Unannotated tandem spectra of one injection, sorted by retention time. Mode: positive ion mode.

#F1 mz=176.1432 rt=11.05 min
#mass/charge	I(rel) [%]
176.1433	100.0
94.0635	4.4
93.0367	4.3
71.9121	4.3
154.9412	4.0

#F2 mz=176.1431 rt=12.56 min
#mass/charge	I(rel) [%]
176.1433	100.0
148.1118	3.9
128.0257	2.1

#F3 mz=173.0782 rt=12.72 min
#mass/charge	I(rel) [%]
173.0784	100.0
81.9444	2.9

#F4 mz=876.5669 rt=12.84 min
#mass/charge	I(rel) [%]
184.0733	100.0
146.9817	50.7
86.0965	36.6
808.5801	10.2
625.5174	9.3
81.0699	4.1
749.5117	3.2
104.1070	3.0
624.5636	2.9
71.0731	2.5
124.9998	2.5
603.5402	2.4
57.0705	2.4
853.2245	2.1
90.9766	2.0

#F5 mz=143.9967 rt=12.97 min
#mass/charge	I(rel) [%]
79.0180	100.0
88.0231	57.9
121.9660	14.5
70.0128	13.0
56.9652	12.9
84.9597	8.1
81.0143	2.6
102.9701	2.4
62.9293	2.3

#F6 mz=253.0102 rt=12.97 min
#mass/charge	I(rel) [%]
99.9869	100.0
117.9975	94.9
136.0078	62.8
229.9946	55.7
58.9609	52.6
115.9640	46.0
84.9598	28.0
206.9789	27.5
211.9844	19.3
188.9683	14.8
133.9746	13.5
154.0186	10.6
76.9712	9.5
197.9130	9.2
90.0176	8.3
86.9609	8.1
90.9769	7.6
75.0661	7.0
53.0342	6.3
52.0150	5.5

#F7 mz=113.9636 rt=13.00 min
#mass/charge	I(rel) [%]
71.0294	100.0
80.0346	34.1
91.0011	11.5
72.9374	10.7
90.9477	6.5
100.0243	4.8
62.0241	3.2
108.9583	2.3
100.0061	2.2
90.0008	2.2
99.0060	2.2

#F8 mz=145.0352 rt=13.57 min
#mass/charge	I(rel) [%]
84.9598	100.0
122.0192	59.8
102.9703	32.8
120.9808	21.9
121.9661	9.9
97.0076	5.2
56.9653	3.8
85.9631	2.9
138.9912	2.7

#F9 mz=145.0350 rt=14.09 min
#mass/charge	I(rel) [%]
84.9597	100.0
122.0191	70.2
121.9660	32.7
102.9701	32.0
120.9807	20.6
97.0075	6.3
62.9293	5.6
56.9652	3.6
103.9555	3.1
85.9632	2.9
138.9913	2.8

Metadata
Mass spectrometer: Q Exactive
Run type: blank
Method: C18 Polar column, Q Exactive, LC-MS/MS
Title: NIST 1950 Serum SRM serial dilution analyzed with Feature Based Molecular Networking
